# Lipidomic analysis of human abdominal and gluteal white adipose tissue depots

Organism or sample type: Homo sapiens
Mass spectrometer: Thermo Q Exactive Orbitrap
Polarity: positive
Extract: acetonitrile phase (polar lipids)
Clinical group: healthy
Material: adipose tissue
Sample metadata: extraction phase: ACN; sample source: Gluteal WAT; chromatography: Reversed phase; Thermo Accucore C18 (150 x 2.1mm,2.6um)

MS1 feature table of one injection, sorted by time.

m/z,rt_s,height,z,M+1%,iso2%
930.8503,1351,1.7e5,1,69,-
935.8068,1351,1.3e5,1,80,-
464.9126,1351,4.0e4,-,-,-
481.2848,1354,6.1e4,-,-,-
629.5559,1354,5.2e4,-,-,-
516.3922,1354,4.9e4,-,-,-
554.4639,1354,4.8e4,-,-,-
406.9538,1357,6.8e4,-,-,-
626.5376,1359,5.8e4,-,-,-
593.4435,1362,5.8e4,-,-,-
465.3629,1362,5.2e4,-,-,-
932.8618,1365,6.9e4,-,-,-
261.0930,1365,6.0e4,-,-,-
314.2779,1365,5.9e4,-,-,-
703.8693,1365,5.8e4,-,-,-
391.3423,1365,5.3e4,-,-,-
571.4296,1365,5.3e4,-,-,-
356.3894,1365,5.1e4,-,-,-
502.4113,1365,4.2e4,-,-,-
925.7639,1367,1.3e5,1,77,-
450.3591,1367,6.1e4,-,-,-
409.2728,1367,4.8e4,-,-,-
575.1266,1367,4.7e4,-,-,-
311.2952,1370,4.5e4,-,-,-
453.1672,1373,5.2e4,-,-,-
679.3684,1373,4.7e4,-,-,-
833.2431,1373,4.4e4,-,-,-
269.1753,1375,5.5e4,-,-,-
601.5241,1375,4.6e4,-,-,-
575.8488,1378,6.4e4,-,-,-
699.5975,1378,4.8e4,-,-,-
329.3615,1378,4.8e4,-,-,-
414.1841,1378,4.2e4,-,-,-
899.7477,1381,1.1e5,-,-,-
426.2192,1381,5.1e4,-,-,-
306.2435,1381,4.9e4,-,-,-
396.9080,1381,4.7e4,-,-,-
830.8080,1381,4.7e4,-,-,-
654.5688,1383,5.3e4,-,-,-
341.2331,1383,4.8e4,-,-,-
